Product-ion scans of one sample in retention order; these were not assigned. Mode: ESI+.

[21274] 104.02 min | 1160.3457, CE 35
m/e;Int.
429.1209;19.5
446.0480;41.7
503.1988;63.7
541.8628;10.9
675.0779;17.8
826.7811;11.8
856.3438;100.0
997.6284;26.8
1057.9475;73.6
1143.3027;34.3

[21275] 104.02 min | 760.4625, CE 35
m/e;Int.
268.9922;8.7
417.0706;4.5
419.0370;4.6
595.3412;5.4
649.5107;4.0
675.3586;4.4
680.8613;5.0
698.6240;4.2
743.2335;100.0

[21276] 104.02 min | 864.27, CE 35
m/e;Int.
267.1593;27.1
281.1234;38.9
325.1608;19.2
384.3948;18.8
401.1833;23.2
419.0851;27.3
428.6749;100.0
460.9719;26.4
477.2394;19.6
507.2723;21.6
521.1537;45.6
548.6666;23.8
639.2921;17.9
643.5086;21.4
662.0152;35.0
759.7732;50.9
763.9018;31.5
814.7484;52.7
820.6052;42.7
828.5938;30.7
831.2809;17.1
847.5457;24.8

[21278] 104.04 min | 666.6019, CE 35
m/e;Int.
227.0894;8.0
229.1424;15.1
266.9355;23.6
372.4327;25.2
410.2802;23.5
558.3271;9.0
595.7901;61.2
616.6264;32.1
617.3239;93.8
630.6893;15.7
635.1652;100.0

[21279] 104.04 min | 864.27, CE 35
m/e;Int.
267.2636;49.3
281.1304;59.5
341.1623;13.1
355.2523;39.5
441.0948;24.3
478.3904;23.0
503.1407;8.8
519.3557;21.8
523.4023;19.0
576.5286;14.9
639.0899;9.6
700.0648;11.6
702.1813;21.6
715.4024;22.0
717.4891;41.9
743.3976;46.7
774.3889;44.0
785.9135;41.1
814.2553;46.2
832.1888;70.4
847.4463;100.0

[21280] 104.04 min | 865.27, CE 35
m/e;Int.
265.8519;10.7
326.9002;12.6
329.3484;32.4
340.9851;15.0
353.1377;12.6
355.1428;28.3
355.8616;10.9
415.3062;11.0
429.1599;30.3
457.4812;10.0
477.4413;17.6
478.6876;13.8
519.4276;11.7
560.4418;11.0
638.4982;12.1
639.3121;10.4
743.3182;61.3
797.1896;16.4
814.9271;11.9
846.6164;18.3
847.3278;100.0
848.4429;24.6

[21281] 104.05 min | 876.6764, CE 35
m/e;Int.
357.3236;21.3
664.9285;49.5
767.7250;31.4
826.8611;100.0
844.7118;32.4

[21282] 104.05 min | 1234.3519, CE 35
m/e;Int.
873.1356;100.0
905.8282;34.8

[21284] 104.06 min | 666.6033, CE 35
m/e;Int.
324.0180;20.7
381.3818;20.4
426.2352;11.3
473.2686;16.2
576.4688;10.3
598.9611;18.0
612.4513;23.1
617.5945;56.2
620.7149;15.6
648.5037;100.0

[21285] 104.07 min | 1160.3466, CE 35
m/e;Int.
430.2194;27.8
451.1607;100.0
592.5024;65.2
948.2150;39.4
1019.9697;86.2
1110.5114;22.3
1132.9237;19.9

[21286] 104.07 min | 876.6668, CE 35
m/e;Int.
382.8991;27.0
542.1406;15.9
545.8488;17.2
647.5918;39.9
661.2167;22.3
848.7322;26.4
858.9064;100.0

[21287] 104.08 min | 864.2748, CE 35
m/e;Int.
252.7696;14.3
297.2237;24.4
322.2037;57.8
355.1594;75.9
356.0542;92.1
361.3960;38.5
415.0760;36.6
445.9855;33.9
518.7808;16.3
566.4091;37.2
597.4766;56.7
637.2713;17.3
700.0355;43.5
743.9747;100.0
745.2488;79.9
780.7162;40.5
829.1505;42.1
831.4863;40.4
834.6081;12.3
848.2991;81.8
849.4675;29.4

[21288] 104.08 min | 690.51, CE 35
m/e;Int.
460.3557;69.1
488.5901;54.3
525.8305;90.5
530.5336;35.9
534.1902;73.5
623.2855;100.0
641.5090;27.6

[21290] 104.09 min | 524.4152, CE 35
m/e;Int.
184.8070;29.0
325.3500;37.0
345.4178;45.9
358.7860;55.0
364.1684;13.9
365.2537;90.2
408.2805;26.0
417.3713;29.0
456.4279;61.3
489.9232;54.9
493.2939;100.0
507.6658;73.1

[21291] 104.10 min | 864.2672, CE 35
m/e;Int.
254.1459;52.4
267.9189;16.7
280.9803;12.2
314.1190;7.3
330.2104;8.0
355.1872;13.1
370.9252;8.7
469.2939;18.6
503.5020;8.7
523.4302;13.7
530.5449;39.3
536.2225;9.6
612.3830;20.1
648.1972;8.7
648.7974;24.4
696.4406;21.5
744.4075;100.0
751.4339;13.1
802.1841;26.0
811.5635;16.5
815.3858;19.7
848.5071;34.4

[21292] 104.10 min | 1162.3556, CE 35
m/e;Int.
373.3239;100.0
446.1445;34.7
803.1874;43.5
933.7820;45.8
1128.0537;24.3

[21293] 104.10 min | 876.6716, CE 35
m/e;Int.
459.1598;27.4
506.1376;17.2
687.8648;29.1
724.5795;70.0
789.3563;45.7
826.4483;48.6
858.7073;100.0

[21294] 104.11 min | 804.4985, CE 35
m/e;Int.
373.1700;8.0
417.1457;7.4
457.5277;18.2
460.8515;4.2
477.2336;8.4
535.2258;7.5
641.8141;22.4
739.7939;5.4
755.3272;23.9
756.0552;14.6
758.6083;9.9
770.7693;7.0
786.5204;39.4
787.3181;100.0

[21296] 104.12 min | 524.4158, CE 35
m/e;Int.
269.1925;6.6
277.2267;14.3
283.1431;9.8
285.1282;27.9
310.9752;6.9
326.1782;19.1
345.3287;42.7
374.9111;44.0
403.2169;6.0
431.6688;10.9
461.3504;16.7
462.4948;9.2
465.7924;18.4
475.1929;6.6
489.4246;14.3
490.8232;12.1
493.4512;35.6
497.4877;38.4
507.1619;100.0

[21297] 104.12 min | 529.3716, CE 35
m/e;Int.
298.3252;84.8
335.3394;41.1
367.2504;100.0
380.0818;23.0
383.3350;41.7
428.3109;9.5
451.8040;17.9
511.4347;13.7

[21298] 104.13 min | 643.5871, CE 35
m/e;Int.
226.2523;39.5
262.0457;16.9
307.2647;20.4
379.3013;14.9
391.2662;19.3
404.2165;21.7
407.6638;100.0
417.1472;42.9
427.4431;19.3
508.2349;9.1
545.6167;78.3
560.9388;25.9
565.4965;26.4
568.0384;12.5
573.1303;32.6
611.9620;9.1
624.8304;88.3

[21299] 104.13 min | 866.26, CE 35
m/e;Int.
297.0943;7.1
327.2571;6.8
343.2104;10.8
355.1948;22.9
356.0990;9.4
371.2726;11.5
372.0565;7.9
372.8143;6.9
389.2354;6.8
447.1558;10.1
478.2065;8.5
521.4090;19.2
663.4007;6.9
687.7995;7.4
743.1891;9.6
744.4239;17.0
760.4169;11.5
770.1888;16.1
816.5112;19.7
829.9474;9.7
847.2849;15.2
848.3615;100.0

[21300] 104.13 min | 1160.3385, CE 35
m/e;Int.
370.1453;49.6
680.1615;24.6
853.0634;25.6
1075.3508;100.0
1116.9465;46.0

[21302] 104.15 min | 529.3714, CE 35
m/e;Int.
297.8033;21.6
318.2501;53.9
344.9646;26.2
367.2677;23.3
393.1390;44.7
434.3372;46.5
469.5624;89.1
480.0673;21.8
497.5167;41.6
501.4133;67.2
502.5889;100.0
511.1235;56.9

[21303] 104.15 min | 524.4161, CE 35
m/e;Int.
250.1063;16.8
255.1060;14.7
267.2427;27.6
270.2915;15.6
301.0963;56.0
366.1722;7.9
367.3002;7.2
369.1542;9.5
394.2147;8.4
430.9164;14.9
438.4022;10.6
443.2704;12.6
456.1603;20.5
464.2593;10.2
475.0741;20.4
479.4279;30.6
482.8812;13.8
492.9238;60.0
493.5640;56.2
496.5132;8.1
506.6185;71.9
507.3491;100.0

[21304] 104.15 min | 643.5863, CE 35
m/e;Int.
342.3015;5.5
347.1375;27.2
360.3007;11.0
371.1765;50.0
372.0510;7.4
388.1165;11.2
389.2556;15.6
404.8865;32.3
444.9826;6.7
495.1705;19.2
508.3976;33.1
513.0562;26.8
525.5635;27.3
534.3705;9.6
544.5317;15.4
565.4253;8.9
594.2974;13.2
607.2552;8.1
612.2950;40.2
625.4742;100.0

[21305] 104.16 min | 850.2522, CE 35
m/e;Int.
264.8849;24.5
308.9274;14.3
341.0002;22.7
374.7706;14.0
432.2316;22.0
446.0217;15.1
504.4687;12.2
549.0475;51.8
594.1738;26.0
601.1667;34.1
634.7972;13.0
706.9654;25.9
726.4407;8.4
768.8704;16.8
818.7530;66.5
832.3510;100.0

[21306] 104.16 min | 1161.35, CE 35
m/e;Int.
445.0559;76.5
465.4647;45.2
471.7633;28.8
689.1918;100.0
761.9608;28.8
1013.5573;34.7
1019.9380;24.0
1086.3970;58.1
1116.5242;36.0

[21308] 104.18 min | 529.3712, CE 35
m/e;Int.
185.2339;28.6
308.3264;24.9
325.0455;100.0
367.3127;10.3
368.3935;28.0
401.4220;19.1
403.4294;42.5
452.2776;28.1
479.8594;16.6

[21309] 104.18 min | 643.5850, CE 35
m/e;Int.
224.9837;38.5
343.2109;34.7
377.0811;49.3
391.0459;65.5
427.5074;35.0
432.5139;26.3
450.0595;16.2
477.9417;18.7
488.4952;52.0
508.2427;100.0
531.6295;42.2
540.3287;22.3
573.4409;53.2
576.4705;14.9
594.1331;47.0
607.7027;47.2
612.5754;90.2
625.4708;47.3

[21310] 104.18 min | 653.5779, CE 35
m/e;Int.
244.9629;21.4
313.2859;20.3
333.0428;19.3
375.3967;36.2
383.1260;39.4
388.7062;11.8
400.9832;100.0
403.4925;10.7
441.5162;12.9
442.8600;47.2
473.1357;54.2
493.3776;42.6
556.1505;7.6
561.8675;40.6
569.3874;37.4
578.6967;27.8
604.0112;21.4
635.0458;15.0
635.7598;35.8

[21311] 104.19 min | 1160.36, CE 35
m/e;Int.
443.0443;75.5
463.0145;59.5
560.5995;37.4
845.5192;75.6
989.7877;34.9
1084.9500;99.9
1100.1372;100.0
1115.7114;24.6
1116.8307;22.6
1125.6025;55.9

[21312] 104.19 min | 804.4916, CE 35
m/e;Int.
251.2271;4.3
300.8759;9.7
353.2483;5.1
402.2624;4.8
417.2894;4.1
447.1408;5.9
463.5289;5.8
487.3953;4.4
533.3976;5.8
551.3876;9.3
593.5128;5.2
655.8093;5.7
683.2607;24.9
688.5445;4.3
730.3841;4.4
745.9639;8.5
769.4767;5.1
775.8320;6.5
787.1526;100.0
787.8677;7.4

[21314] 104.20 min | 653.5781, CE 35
m/e;Int.
305.1070;17.2
312.7305;14.2
327.1988;20.4
333.0706;31.9
341.2912;11.5
353.1783;25.1
356.2798;29.3
365.3282;21.7
369.8755;16.0
383.2462;71.2
389.2909;23.6
405.2153;39.5
486.9960;21.1
497.4312;13.5
554.3701;12.8
586.8452;13.4
594.0478;61.1
610.5519;41.4
617.2322;43.9
619.2949;51.1
621.7292;28.7
635.3370;100.0

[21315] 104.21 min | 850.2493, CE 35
m/e;Int.
231.9947;13.5
271.1516;7.6
310.0824;17.0
354.4189;13.7
503.2344;19.0
546.4162;14.4
551.1913;14.7
569.5382;13.3
592.6429;6.7
715.1970;25.4
718.2014;11.7
722.5276;22.1
740.3464;15.4
749.7336;6.5
770.0540;15.6
788.5408;10.9
791.5263;6.8
800.6506;23.4
812.7260;36.4
815.0432;29.6
832.3546;100.0
833.3378;32.5

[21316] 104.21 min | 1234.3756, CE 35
m/e;Int.
496.1523;58.7
580.7408;30.2
723.5949;39.1
777.7557;54.8
1088.1455;100.0
1166.0060;79.5

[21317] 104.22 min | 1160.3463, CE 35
m/e;Int.
357.2825;20.6
722.7422;100.0
743.7793;24.4
971.1235;35.9
1146.6526;38.7

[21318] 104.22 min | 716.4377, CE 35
m/e;Int.
341.2716;4.0
343.2950;7.0
371.4029;5.8
373.3358;4.3
419.4989;5.3
428.9048;9.2
441.3605;4.8
473.3234;14.6
551.2009;5.3
561.9912;4.4
567.1531;16.9
593.3381;8.3
595.1863;20.2
605.8155;6.0
611.2172;7.5
627.3180;5.1
655.4962;8.9
681.3572;5.3
698.5111;35.0
699.3511;100.0

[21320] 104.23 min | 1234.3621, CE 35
m/e;Int.
428.9586;99.0
849.5657;87.4
857.1245;33.4
1092.4419;100.0
1117.1235;33.1

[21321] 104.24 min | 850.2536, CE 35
m/e;Int.
355.2184;36.3
376.2733;88.3
418.4602;44.3
428.9298;95.3
518.6770;88.5
545.4141;92.5
571.1186;26.5
658.4580;18.2
679.6467;24.6
720.9621;30.2
782.8736;20.3
785.6295;16.2
814.0020;100.0
818.8329;26.9
831.9481;42.8

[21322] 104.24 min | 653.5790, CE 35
m/e;Int.
205.1476;28.6
229.0772;18.5
232.8090;20.8
277.2745;34.0
285.1012;16.1
322.2005;17.2
341.0811;19.8
345.3784;27.8
355.1107;14.6
365.1469;26.0
389.1334;13.1
435.4037;17.2
443.2634;10.6
485.3347;17.2
489.3792;12.0
506.9775;26.5
551.6653;16.4
567.3624;20.9
576.4971;15.6
608.7841;13.6
635.4335;100.0
636.3821;33.8

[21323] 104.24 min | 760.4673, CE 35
m/e;Int.
354.6855;6.8
480.3367;7.4
483.1956;14.4
507.1270;5.4
639.5286;23.5
689.7139;11.9
699.0588;5.4
732.5316;11.0
741.4545;9.5
743.3804;100.0

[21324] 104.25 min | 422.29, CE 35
m/e;Int.
172.9225;18.7
185.0814;37.9
213.1937;14.1
236.0456;17.0
241.1840;34.7
247.1612;14.8
257.1675;13.3
261.0590;18.8
265.1827;50.5
279.2602;30.3
285.2997;21.9
287.2332;28.1
337.1321;60.4
355.2173;82.5
357.3952;26.6
373.1426;48.6
377.2978;33.3
386.3027;16.6
390.4236;26.6
391.3660;100.0
404.2786;79.9
405.0513;23.7

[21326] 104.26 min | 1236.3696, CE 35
m/e;Int.
374.3140;100.0
567.5959;10.4
970.1083;44.1
1220.9111;14.2

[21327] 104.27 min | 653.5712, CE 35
m/e;Int.
243.0145;21.9
298.3165;26.4
303.2133;9.2
323.3641;12.6
333.3374;11.5
341.1394;35.3
345.1379;15.4
369.4178;27.4
383.2680;54.6
387.0596;44.4
388.8115;42.2
396.3851;28.5
403.7719;26.4
407.0240;30.9
515.5259;12.6
538.4044;10.3
549.5375;28.6
610.8949;29.7
617.7982;14.3
619.4708;18.3
626.4897;22.9
635.5611;100.0

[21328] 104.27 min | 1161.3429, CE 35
m/e;Int.
475.4103;73.7
509.6861;64.6
609.7134;29.3
930.1969;100.0
1055.1799;53.1
1101.8367;97.4
1143.8113;35.3

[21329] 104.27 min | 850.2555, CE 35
m/e;Int.
340.2597;20.1
350.9847;13.0
525.8346;30.6
547.3018;10.7
593.2480;28.3
723.9870;8.7
741.8102;18.4
765.2663;64.9
801.7880;37.5
815.7695;38.4
833.6141;100.0
834.6009;16.1

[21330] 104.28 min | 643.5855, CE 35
m/e;Int.
300.1987;11.3
365.3966;36.2
376.3135;21.8
450.5483;14.2
460.9653;29.7
474.2523;39.3
525.7207;24.5
560.0282;28.5
567.4089;12.2
576.6920;44.7
577.5743;31.7
580.5551;11.2
599.0885;60.9
601.6376;29.5
613.4140;14.3
615.5520;11.4
626.6182;100.0
627.2789;26.6

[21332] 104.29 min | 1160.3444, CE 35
m/e;Int.
382.9690;35.9
603.4011;100.0
856.3860;81.3
915.7819;39.6
941.6710;54.0
946.3890;52.1
1071.3932;98.1
1134.9137;63.0

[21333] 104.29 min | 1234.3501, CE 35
m/e;Int.
769.2258;35.5
1178.3220;100.0

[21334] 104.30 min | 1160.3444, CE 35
m/e;Int.
325.0586;67.1
460.5527;29.7
472.3322;64.0
709.9864;50.0
826.6650;38.8
849.6587;49.0
1111.5437;100.0
1132.6362;70.2

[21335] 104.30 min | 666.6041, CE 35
m/e;Int.
231.8218;48.6
346.9984;26.2
353.1771;62.8
365.1716;28.2
377.0876;64.6
418.3737;100.0
441.3875;50.0
493.1267;92.1
531.4039;85.4
534.5302;58.1
539.5827;42.0
567.5698;86.4
577.5984;26.0
585.4290;18.0
589.8203;37.2
605.4057;52.5
608.6998;52.0
611.4228;82.2
617.8232;32.0
649.2005;42.0

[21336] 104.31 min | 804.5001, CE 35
m/e;Int.
267.0136;7.7
312.9564;9.2
373.3071;16.0
417.0757;13.9
491.5781;15.3
533.3589;6.5
556.6923;8.8
575.4128;7.6
593.0594;15.9
617.4736;9.8
645.9195;10.9
655.2078;9.0
683.2107;17.6
699.4016;7.6
717.3472;8.1
742.9822;7.5
744.8702;14.9
769.2829;10.1
777.6246;17.0
785.9356;21.7
787.1710;100.0
787.9240;14.2

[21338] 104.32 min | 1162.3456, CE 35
m/e;Int.
325.8572;100.0

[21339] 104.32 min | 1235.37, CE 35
m/e;Int.
623.6613;100.0
703.5339;52.5
718.0342;48.4
1072.6570;50.7
1090.7549;32.2

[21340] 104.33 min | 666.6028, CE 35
m/e;Int.
205.1118;17.3
250.9549;10.4
255.1787;45.8
278.9995;38.8
337.1224;26.0
447.3988;29.0
449.1281;31.3
473.9504;28.6
495.4385;12.1
593.2606;100.0
595.2259;14.0
608.2811;13.9
622.6412;13.9
649.2311;37.5

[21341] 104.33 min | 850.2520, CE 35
m/e;Int.
318.1119;35.3
325.2134;10.5
340.7583;13.3
471.6728;20.0
502.8951;35.8
551.1409;31.6
608.6068;12.9
627.4003;14.5
631.0737;20.0
673.0328;22.3
691.8917;31.7
727.7996;21.1
747.2287;100.0
759.7231;57.6
782.7637;35.3
804.6483;85.9
808.2714;11.7
815.6887;46.1
820.1046;16.4
832.9699;50.9
833.6710;62.4

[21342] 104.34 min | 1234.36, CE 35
m/e;Int.
442.4392;64.6
548.5610;32.4
863.7451;75.9
946.0387;37.3
1184.4141;100.0
1198.1589;35.7
1216.5432;71.4

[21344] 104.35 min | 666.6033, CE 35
m/e;Int.
204.1957;11.8
211.2096;17.7
312.3862;38.7
315.2842;34.1
359.2906;70.0
435.3825;38.5
500.4380;47.6
501.7375;51.6
577.4332;19.2
583.3870;37.1
586.7108;13.2
599.9613;45.9
611.8965;28.4
618.2032;20.7
621.8183;34.1
636.6015;100.0
649.6081;20.7

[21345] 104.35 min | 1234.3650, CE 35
m/e;Int.
471.2222;76.4
793.6522;100.0

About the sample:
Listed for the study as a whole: food metagenome, blank sample
MS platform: LTQ-FT (Thermo Fisher Scientific)
Sample: food: Honey; organism: food metagenome
Data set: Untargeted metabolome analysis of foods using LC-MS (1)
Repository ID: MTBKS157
